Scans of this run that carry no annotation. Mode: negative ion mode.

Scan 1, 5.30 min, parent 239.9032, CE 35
    mz: 56.3233, y: 100
    mz: 91.2746, y: 96
    mz: 106.3092, y: 75
    mz: 86.6417, y: 73
    mz: 89.3311, y: 68
    mz: 163.5140, y: 67
    mz: 78.5186, y: 65
    mz: 58.1917, y: 64
    mz: 84.4830, y: 62
    mz: 74.7953, y: 62

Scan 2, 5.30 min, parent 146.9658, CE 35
    mz: 61.9881, y: 100

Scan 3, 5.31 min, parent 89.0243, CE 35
    mz: 89.0241, y: 100
    mz: 61.3197, y: 16
    mz: 50.6987, y: 15
    mz: 78.4679, y: 14
    mz: 79.8366, y: 13
    mz: 82.7590, y: 13
    mz: 57.4184, y: 12
    mz: 56.8475, y: 12

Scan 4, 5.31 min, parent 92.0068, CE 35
    mz: 89.9336, y: 100
    mz: 89.1033, y: 98
    mz: 65.0416, y: 98
    mz: 76.9110, y: 97

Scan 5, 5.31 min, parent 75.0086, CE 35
    mz: 75.0083, y: 100
    mz: 66.6323, y: 31
    mz: 65.6411, y: 27
    mz: 54.2808, y: 24
    mz: 59.1966, y: 24
    mz: 57.9150, y: 24

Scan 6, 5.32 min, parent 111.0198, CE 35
    mz: 84.6729, y: 100
    mz: 78.7911, y: 92
    mz: 85.3950, y: 89
    mz: 72.0267, y: 88
    mz: 106.4134, y: 88
    mz: 56.7212, y: 86

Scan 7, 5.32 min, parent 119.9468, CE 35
    mz: 61.9881, y: 100
    mz: 88.0744, y: 8
    mz: 72.9218, y: 7
    mz: 74.8767, y: 7

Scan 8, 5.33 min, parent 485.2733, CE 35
    mz: 485.2726, y: 100
    mz: 285.1926, y: 37
    mz: 129.9754, y: 22
    mz: 240.7531, y: 22
    mz: 288.0647, y: 20
    mz: 236.9995, y: 18
    mz: 157.8908, y: 18
    mz: 53.8996, y: 17
    mz: 52.0562, y: 16

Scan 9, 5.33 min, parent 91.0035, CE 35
    mz: 58.0764, y: 100
    mz: 50.0166, y: 99
    mz: 71.9826, y: 99
    mz: 70.9172, y: 97
    mz: 72.0589, y: 90

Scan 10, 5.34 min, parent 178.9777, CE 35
    mz: 90.9979, y: 100
    mz: 134.9878, y: 79
    mz: 86.7857, y: 18
    mz: 96.2779, y: 17
    mz: 166.8474, y: 16
    mz: 57.4409, y: 15

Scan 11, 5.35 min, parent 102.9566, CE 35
    mz: 77.8617, y: 100
    mz: 73.0689, y: 88
    mz: 61.4651, y: 87
    mz: 60.6212, y: 84
    mz: 60.0453, y: 83
    mz: 94.7699, y: 76

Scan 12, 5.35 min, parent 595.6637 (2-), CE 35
    mz: 595.6629, y: 100
    mz: 78.9588, y: 42
    mz: 402.9947, y: 27
    mz: 158.9250, y: 26
    mz: 384.9849, y: 14
    mz: 323.0279, y: 11
    mz: 111.0194, y: 11
    mz: 603.2604, y: 9
    mz: 788.3325, y: 9
    mz: 272.9569, y: 8

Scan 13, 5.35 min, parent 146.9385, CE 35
    mz: 61.9881, y: 100

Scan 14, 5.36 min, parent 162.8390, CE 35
    mz: 61.9881, y: 100
    mz: 162.8388, y: 99
    mz: 72.0568, y: 52
    mz: 57.0514, y: 44

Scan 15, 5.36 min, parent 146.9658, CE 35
    mz: 61.9881, y: 100

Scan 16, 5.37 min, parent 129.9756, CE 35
    mz: 61.9881, y: 100

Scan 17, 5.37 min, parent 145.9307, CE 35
    mz: 61.9879, y: 100
    mz: 61.9896, y: 28
    mz: 83.0499, y: 25
    mz: 115.9262, y: 22
    mz: 81.0649, y: 21
    mz: 82.0253, y: 20

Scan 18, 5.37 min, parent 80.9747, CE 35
    mz: 74.6417, y: 100
    mz: 69.2608, y: 95

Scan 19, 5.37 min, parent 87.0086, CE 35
    mz: 51.6569, y: 100
    mz: 50.7403, y: 90
    mz: 50.5737, y: 79

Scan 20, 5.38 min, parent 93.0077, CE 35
    mz: 73.5372, y: 100
    mz: 83.5184, y: 91
    mz: 72.0425, y: 85
    mz: 56.6715, y: 85
    mz: 59.3461, y: 84
    mz: 50.0703, y: 78
    mz: 51.5745, y: 76
    mz: 51.7693, y: 73
    mz: 51.8352, y: 68

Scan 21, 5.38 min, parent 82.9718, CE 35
    mz: 68.5008, y: 100
    mz: 73.2868, y: 98
    mz: 73.5996, y: 94
    mz: 69.8843, y: 94
    mz: 53.9560, y: 90

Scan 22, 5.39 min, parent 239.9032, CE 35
    mz: 118.1033, y: 100
    mz: 54.9486, y: 86
    mz: 171.8586, y: 86
    mz: 211.8660, y: 79
    mz: 111.0199, y: 77
    mz: 54.0418, y: 75
    mz: 72.0615, y: 72
    mz: 166.0074, y: 71

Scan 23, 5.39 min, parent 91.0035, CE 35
    mz: 52.0066, y: 100
    mz: 53.8301, y: 85
    mz: 60.6883, y: 79
    mz: 57.1668, y: 77
    mz: 81.2666, y: 77
    mz: 79.3419, y: 75
    mz: 61.5761, y: 75
    mz: 60.4527, y: 70
    mz: 63.5892, y: 67

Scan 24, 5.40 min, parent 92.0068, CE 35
    mz: 77.9794, y: 100
    mz: 59.5110, y: 89
    mz: 70.6123, y: 89
    mz: 59.9346, y: 88
    mz: 65.4165, y: 84

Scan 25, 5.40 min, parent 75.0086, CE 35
    mz: 75.0085, y: 100
    mz: 55.0331, y: 22
    mz: 57.8483, y: 19

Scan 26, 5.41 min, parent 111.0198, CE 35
    mz: 111.0196, y: 100
    mz: 82.9205, y: 50
    mz: 55.0747, y: 46
    mz: 58.0346, y: 44
    mz: 64.0462, y: 43

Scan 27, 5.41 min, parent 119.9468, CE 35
    mz: 61.9881, y: 100
    mz: 87.2226, y: 7
    mz: 67.0196, y: 7
    mz: 55.7887, y: 7
    mz: 103.1583, y: 7
    mz: 92.7513, y: 6
    mz: 98.0055, y: 6

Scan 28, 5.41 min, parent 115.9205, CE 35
    mz: 99.9255, y: 100
    mz: 115.9201, y: 77
    mz: 98.0241, y: 59
    mz: 73.2840, y: 45
    mz: 107.5410, y: 42
    mz: 72.6656, y: 42
    mz: 77.4573, y: 41
    mz: 66.8071, y: 41
    mz: 98.8287, y: 38
    mz: 95.3119, y: 37

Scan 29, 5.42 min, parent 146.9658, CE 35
    mz: 61.9881, y: 100

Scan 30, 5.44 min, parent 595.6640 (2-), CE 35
    mz: 595.6633, y: 100
    mz: 78.9587, y: 36
    mz: 158.9249, y: 26
    mz: 402.9948, y: 22
    mz: 272.9566, y: 13
    mz: 173.5443, y: 12
    mz: 603.2612, y: 11
    mz: 384.9851, y: 11
    mz: 323.0282, y: 7
    mz: 207.0769, y: 7

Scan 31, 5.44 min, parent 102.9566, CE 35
    mz: 51.5970, y: 100
    mz: 99.6486, y: 81
    mz: 97.1133, y: 79
    mz: 57.0930, y: 79
    mz: 88.3424, y: 72

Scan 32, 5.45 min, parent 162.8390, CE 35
    mz: 61.9879, y: 100
    mz: 162.8388, y: 78
    mz: 118.9922, y: 66
    mz: 117.0690, y: 38
    mz: 53.9849, y: 34
    mz: 112.9045, y: 32
    mz: 119.1316, y: 32
    mz: 118.1152, y: 32

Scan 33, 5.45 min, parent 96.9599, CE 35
    mz: 96.9598, y: 100
    mz: 78.9588, y: 92
    mz: 79.9571, y: 56
    mz: 86.0328, y: 12

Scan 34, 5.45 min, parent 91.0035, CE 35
    mz: 58.0653, y: 100
    mz: 76.3317, y: 92
    mz: 63.5881, y: 87
    mz: 65.8380, y: 83
    mz: 81.9184, y: 83
    mz: 54.1731, y: 77
    mz: 50.9685, y: 73

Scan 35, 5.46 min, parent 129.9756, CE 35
    mz: 61.9881, y: 100

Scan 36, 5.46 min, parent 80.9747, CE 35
    mz: 52.2730, y: 100
    mz: 56.2088, y: 81

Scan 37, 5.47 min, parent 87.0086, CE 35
    mz: 82.1811, y: 100
    mz: 51.6485, y: 80
    mz: 78.0750, y: 79
    mz: 56.1422, y: 72

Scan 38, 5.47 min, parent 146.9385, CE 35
    mz: 61.9881, y: 100

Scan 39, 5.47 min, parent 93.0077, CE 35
    mz: 66.2380, y: 100
    mz: 71.1247, y: 99
    mz: 68.4269, y: 95
    mz: 73.1613, y: 93
    mz: 58.7601, y: 84

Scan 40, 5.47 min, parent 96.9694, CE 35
    mz: 78.9587, y: 100
    mz: 79.9571, y: 45
    mz: 50.0551, y: 8

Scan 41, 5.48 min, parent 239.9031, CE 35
    mz: 171.9364, y: 100
    mz: 129.3984, y: 95
    mz: 87.6392, y: 94
    mz: 84.9558, y: 90
    mz: 164.4225, y: 89
    mz: 58.0907, y: 88
    mz: 210.6494, y: 81
    mz: 120.4133, y: 78
    mz: 60.1536, y: 76
    mz: 59.4901, y: 74

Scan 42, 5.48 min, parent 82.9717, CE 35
    mz: 54.6689, y: 100
    mz: 66.9996, y: 77
    mz: 52.9936, y: 74
    mz: 50.6573, y: 69
    mz: 57.7910, y: 68
    mz: 56.5113, y: 59

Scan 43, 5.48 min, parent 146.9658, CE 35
    mz: 61.9881, y: 100

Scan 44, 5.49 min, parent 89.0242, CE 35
    mz: 89.0242, y: 100
    mz: 63.7634, y: 20
    mz: 58.6813, y: 19
    mz: 84.8739, y: 17

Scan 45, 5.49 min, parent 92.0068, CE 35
    mz: 54.9382, y: 100
    mz: 55.0151, y: 92
    mz: 71.1504, y: 91
    mz: 77.3505, y: 89
    mz: 86.7693, y: 88
    mz: 71.3661, y: 84

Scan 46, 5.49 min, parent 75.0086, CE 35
    mz: 75.0084, y: 100
    mz: 59.7747, y: 16
    mz: 51.5578, y: 14
    mz: 68.3383, y: 13

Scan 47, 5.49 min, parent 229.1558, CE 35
    mz: 229.1551, y: 100
    mz: 185.1653, y: 60
    mz: 74.0241, y: 58
    mz: 138.9648, y: 56
    mz: 182.9544, y: 56
    mz: 100.9334, y: 51
    mz: 154.9594, y: 48
    mz: 132.9815, y: 40
    mz: 62.9123, y: 39
    mz: 122.1621, y: 39

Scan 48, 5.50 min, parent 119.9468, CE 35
    mz: 61.9881, y: 100
    mz: 105.9423, y: 8
    mz: 51.9132, y: 8
    mz: 51.0797, y: 7
    mz: 78.9377, y: 7

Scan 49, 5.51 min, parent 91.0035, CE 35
    mz: 51.3295, y: 100
    mz: 69.3234, y: 92
    mz: 66.9170, y: 91
    mz: 76.2527, y: 75
    mz: 54.1813, y: 75

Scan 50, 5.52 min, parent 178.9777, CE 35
    mz: 134.9876, y: 100
    mz: 90.9980, y: 98
    mz: 64.9721, y: 15
    mz: 138.9610, y: 15
    mz: 75.0486, y: 13

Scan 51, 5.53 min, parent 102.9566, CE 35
    mz: 61.3113, y: 100
    mz: 82.6153, y: 94
    mz: 56.0298, y: 88
    mz: 88.2045, y: 79
    mz: 65.3250, y: 77
    mz: 96.6206, y: 77
    mz: 84.0823, y: 73
    mz: 58.7685, y: 71

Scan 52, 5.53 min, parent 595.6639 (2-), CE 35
    mz: 595.6627, y: 100
    mz: 78.9587, y: 40
    mz: 402.9935, y: 26
    mz: 158.9252, y: 26
    mz: 272.9567, y: 12
    mz: 603.2628, y: 11
    mz: 384.9841, y: 10
    mz: 586.6589, y: 9
    mz: 111.0195, y: 9
    mz: 788.3296, y: 9

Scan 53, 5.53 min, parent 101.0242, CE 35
    mz: 85.6301, y: 100
    mz: 69.8226, y: 96
    mz: 92.5272, y: 92
    mz: 66.9823, y: 87
    mz: 68.2626, y: 86
    mz: 57.9222, y: 84
    mz: 75.4769, y: 84
    mz: 76.7480, y: 84
    mz: 65.2819, y: 83

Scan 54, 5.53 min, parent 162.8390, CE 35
    mz: 162.8384, y: 100
    mz: 118.9923, y: 70
    mz: 61.9879, y: 62
    mz: 131.6913, y: 46
    mz: 141.2543, y: 46
    mz: 61.7030, y: 39
    mz: 67.6347, y: 36
    mz: 68.4920, y: 36
    mz: 99.2338, y: 36
    mz: 51.1846, y: 34

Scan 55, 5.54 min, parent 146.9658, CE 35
    mz: 61.9881, y: 100

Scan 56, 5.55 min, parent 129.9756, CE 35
    mz: 61.9881, y: 100

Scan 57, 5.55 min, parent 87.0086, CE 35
    mz: 66.7339, y: 100
    mz: 63.2102, y: 83
    mz: 63.0547, y: 76

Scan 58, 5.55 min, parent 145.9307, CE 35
    mz: 61.9879, y: 100
    mz: 102.2412, y: 31
    mz: 91.5771, y: 29
    mz: 116.9147, y: 29
    mz: 62.6814, y: 28
    mz: 62.9069, y: 27
    mz: 69.2618, y: 26
    mz: 51.1430, y: 25
    mz: 66.5201, y: 24
    mz: 56.2516, y: 23

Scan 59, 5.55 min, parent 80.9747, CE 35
    mz: 60.7596, y: 100
    mz: 60.4388, y: 93
    mz: 55.9854, y: 86
    mz: 51.6586, y: 76

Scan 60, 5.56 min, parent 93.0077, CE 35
    mz: 84.2258, y: 100
    mz: 81.0488, y: 96
    mz: 76.9610, y: 87
    mz: 81.5315, y: 86
    mz: 51.8581, y: 85

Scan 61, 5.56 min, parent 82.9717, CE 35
    mz: 78.4127, y: 100
    mz: 59.9945, y: 96
    mz: 61.7688, y: 95
    mz: 50.7841, y: 87
    mz: 50.4061, y: 85
    mz: 58.8061, y: 82
    mz: 65.6323, y: 79
    mz: 63.4502, y: 77

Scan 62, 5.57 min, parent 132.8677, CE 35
    mz: 132.8674, y: 100
    mz: 77.8722, y: 57
    mz: 60.3036, y: 56
    mz: 104.1451, y: 47
    mz: 58.6189, y: 47
    mz: 50.1560, y: 46
    mz: 50.6531, y: 46
    mz: 75.6380, y: 45
    mz: 51.2739, y: 45

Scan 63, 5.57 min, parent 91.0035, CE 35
    mz: 84.5588, y: 100
    mz: 84.2483, y: 92
    mz: 53.2012, y: 92
    mz: 52.7950, y: 89
    mz: 57.0743, y: 84

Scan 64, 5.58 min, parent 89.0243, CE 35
    mz: 89.0242, y: 100
    mz: 57.4389, y: 16
    mz: 84.2037, y: 16
    mz: 51.9951, y: 15
    mz: 65.2800, y: 15
    mz: 80.8129, y: 15
    mz: 70.8680, y: 15
    mz: 69.8066, y: 15
    mz: 54.5014, y: 15
    mz: 67.5016, y: 14

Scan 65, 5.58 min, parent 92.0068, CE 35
    mz: 74.3481, y: 100
    mz: 80.7818, y: 85
    mz: 77.2981, y: 84
    mz: 53.7340, y: 83
    mz: 78.3469, y: 81
    mz: 78.2603, y: 80
    mz: 76.9741, y: 73
    mz: 53.6647, y: 73
    mz: 50.3079, y: 71

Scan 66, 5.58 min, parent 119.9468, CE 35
    mz: 61.9881, y: 100
    mz: 62.6713, y: 7

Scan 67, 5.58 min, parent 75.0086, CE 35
    mz: 75.0084, y: 100
    mz: 61.7559, y: 17
    mz: 54.6172, y: 16
    mz: 56.9060, y: 16

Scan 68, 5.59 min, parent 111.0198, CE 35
    mz: 111.0194, y: 100
    mz: 78.9586, y: 47
    mz: 100.8969, y: 41
    mz: 74.9250, y: 33

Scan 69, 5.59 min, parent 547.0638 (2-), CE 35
    mz: 78.9588, y: 100
    mz: 547.0637, y: 64
    mz: 143.0458, y: 9
    mz: 128.0347, y: 8
    mz: 822.0386, y: 7
    mz: 790.0647, y: 6
    mz: 304.0604, y: 6
    mz: 538.0590, y: 5
    mz: 254.0778, y: 5
    mz: 614.0060, y: 5

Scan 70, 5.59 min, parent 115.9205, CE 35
    mz: 99.9253, y: 100
    mz: 115.9202, y: 52
    mz: 71.2080, y: 43
    mz: 86.6585, y: 36
    mz: 70.4895, y: 35
    mz: 90.0920, y: 35
    mz: 75.7801, y: 34
    mz: 106.1799, y: 31
    mz: 99.4874, y: 31
    mz: 57.6879, y: 30

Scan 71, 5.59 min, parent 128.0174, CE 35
    mz: 57.9753, y: 100
    mz: 101.0062, y: 73
    mz: 86.1170, y: 56
    mz: 54.0365, y: 55
    mz: 55.0506, y: 51
    mz: 75.0079, y: 51

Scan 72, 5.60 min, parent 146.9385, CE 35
    mz: 61.9881, y: 100

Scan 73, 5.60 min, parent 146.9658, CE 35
    mz: 61.9881, y: 100

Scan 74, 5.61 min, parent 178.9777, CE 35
    mz: 134.9878, y: 100
    mz: 90.9978, y: 91
    mz: 110.3015, y: 20
    mz: 59.8254, y: 19
    mz: 107.3798, y: 19
    mz: 69.6210, y: 19
    mz: 90.2064, y: 19
    mz: 102.1105, y: 18
    mz: 69.1437, y: 18
    mz: 59.4852, y: 17

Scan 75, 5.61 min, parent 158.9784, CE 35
    mz: 102.9885, y: 100
    mz: 130.9833, y: 50
    mz: 68.9954, y: 23
    mz: 71.9198, y: 12
    mz: 64.0211, y: 12
    mz: 110.0328, y: 10

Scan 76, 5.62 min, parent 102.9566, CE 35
    mz: 84.0872, y: 100
    mz: 70.9313, y: 97
    mz: 86.0334, y: 95
    mz: 56.0050, y: 86

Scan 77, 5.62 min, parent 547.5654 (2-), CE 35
    mz: 78.9588, y: 100
    mz: 547.5647, y: 35
    mz: 173.5438, y: 27
    mz: 143.0459, y: 13
    mz: 128.0349, y: 11
    mz: 822.0425, y: 11
    mz: 254.0778, y: 10
    mz: 661.8636, y: 8
    mz: 608.5085, y: 7
    mz: 303.0500, y: 7

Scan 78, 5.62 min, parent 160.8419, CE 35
    mz: 104.9858, y: 100
    mz: 160.8417, y: 95
    mz: 95.8708, y: 47
    mz: 81.9811, y: 45
    mz: 103.0017, y: 43
    mz: 67.0648, y: 40

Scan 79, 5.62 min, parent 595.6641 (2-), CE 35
    mz: 595.6640, y: 100
    mz: 78.9588, y: 38
    mz: 402.9950, y: 21
    mz: 158.9252, y: 20
    mz: 272.9571, y: 19
    mz: 384.9848, y: 11
    mz: 442.1930, y: 11
    mz: 403.9977, y: 9
    mz: 111.0199, y: 9
    mz: 305.0170, y: 9

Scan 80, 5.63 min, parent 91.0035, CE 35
    mz: 79.3504, y: 100
    mz: 78.3083, y: 100
    mz: 62.6549, y: 95
    mz: 56.2612, y: 90

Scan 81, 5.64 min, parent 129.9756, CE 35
    mz: 61.9881, y: 100

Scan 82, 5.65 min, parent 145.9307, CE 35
    mz: 61.9880, y: 100
    mz: 95.2691, y: 66
    mz: 57.2947, y: 60
    mz: 62.2391, y: 59
    mz: 138.8024, y: 58
    mz: 121.7491, y: 57
    mz: 79.8997, y: 55
    mz: 145.9315, y: 54

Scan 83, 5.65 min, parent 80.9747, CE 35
    mz: 61.3621, y: 100
    mz: 78.0404, y: 96

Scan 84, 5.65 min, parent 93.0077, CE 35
    mz: 89.1269, y: 100
    mz: 80.6776, y: 94
    mz: 62.8349, y: 94

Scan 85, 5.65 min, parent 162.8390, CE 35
    mz: 162.8386, y: 100
    mz: 61.9880, y: 79
    mz: 118.9924, y: 59
    mz: 51.9522, y: 56
    mz: 137.9553, y: 51
    mz: 70.0778, y: 44
    mz: 156.9377, y: 41

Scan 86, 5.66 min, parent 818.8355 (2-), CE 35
    mz: 818.8351, y: 100
    mz: 178.1560, y: 15
    mz: 150.0100, y: 15
    mz: 66.0069, y: 15
    mz: 237.1702, y: 15
    mz: 146.9654, y: 14
    mz: 178.2024, y: 14
    mz: 238.1202, y: 14
    mz: 182.1414, y: 14
    mz: 174.3634, y: 14

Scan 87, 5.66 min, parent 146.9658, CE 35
    mz: 61.9881, y: 100

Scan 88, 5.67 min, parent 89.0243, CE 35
    mz: 89.0242, y: 100
    mz: 51.6467, y: 17
    mz: 53.9272, y: 16
    mz: 78.3072, y: 15

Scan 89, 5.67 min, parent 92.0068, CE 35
    mz: 58.0342, y: 100
    mz: 83.8740, y: 95
    mz: 54.0120, y: 92
    mz: 53.9294, y: 88

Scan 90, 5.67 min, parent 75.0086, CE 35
    mz: 75.0084, y: 100
    mz: 58.7316, y: 20
    mz: 53.7691, y: 20

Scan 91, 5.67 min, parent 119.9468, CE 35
    mz: 61.9881, y: 100
    mz: 55.9941, y: 9
    mz: 85.9529, y: 8
    mz: 84.0900, y: 7

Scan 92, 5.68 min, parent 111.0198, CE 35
    mz: 111.0195, y: 100
    mz: 52.1016, y: 89
    mz: 64.1318, y: 78
    mz: 77.2280, y: 78
    mz: 75.3613, y: 78
    mz: 57.0346, y: 75
    mz: 52.6063, y: 75
    mz: 50.7151, y: 67

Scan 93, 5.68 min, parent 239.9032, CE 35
    mz: 128.0172, y: 100
    mz: 70.2006, y: 77
    mz: 60.1913, y: 75
    mz: 162.7189, y: 75
    mz: 54.1965, y: 73
    mz: 182.6972, y: 70
    mz: 89.6568, y: 70
    mz: 103.2902, y: 70
    mz: 90.3519, y: 68
    mz: 63.9250, y: 68

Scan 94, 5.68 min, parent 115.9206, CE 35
    mz: 99.9254, y: 100
    mz: 59.8641, y: 65
    mz: 57.8446, y: 64
    mz: 91.2902, y: 62
    mz: 84.2194, y: 61
    mz: 70.2134, y: 60
    mz: 101.9904, y: 58
    mz: 89.8378, y: 58
    mz: 61.8447, y: 54
    mz: 104.5093, y: 52

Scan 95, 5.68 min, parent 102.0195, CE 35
    mz: 77.2016, y: 100
    mz: 96.9523, y: 100

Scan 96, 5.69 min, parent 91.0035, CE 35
    mz: 51.3183, y: 100
    mz: 56.2126, y: 96
    mz: 53.4021, y: 84
    mz: 54.3654, y: 81
    mz: 74.4820, y: 79
    mz: 55.6593, y: 77
    mz: 67.2050, y: 76

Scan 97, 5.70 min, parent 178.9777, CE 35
    mz: 90.9978, y: 100
    mz: 134.9875, y: 68
    mz: 111.9946, y: 23
    mz: 170.0175, y: 20
    mz: 80.8676, y: 19
    mz: 64.0688, y: 18

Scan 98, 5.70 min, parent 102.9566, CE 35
    mz: 51.8884, y: 100
    mz: 77.1985, y: 76
    mz: 78.3317, y: 73
    mz: 74.1781, y: 73

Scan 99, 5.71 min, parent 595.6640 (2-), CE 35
    mz: 595.6633, y: 100
    mz: 78.9587, y: 49
    mz: 402.9940, y: 26
    mz: 158.9249, y: 19
    mz: 272.9568, y: 18
    mz: 384.9839, y: 11
    mz: 323.0285, y: 10
    mz: 305.0181, y: 9
    mz: 944.5889, y: 9
    mz: 442.1907, y: 8

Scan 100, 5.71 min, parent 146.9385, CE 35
    mz: 61.9881, y: 100

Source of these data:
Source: Vibrio cholerae
Acquired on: Thermo Fusion Orbitrap
This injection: method: rp neg; strain: N16961 background; material: bacterial cells; factor: mutanat; sample source: Bacterial origin
Title: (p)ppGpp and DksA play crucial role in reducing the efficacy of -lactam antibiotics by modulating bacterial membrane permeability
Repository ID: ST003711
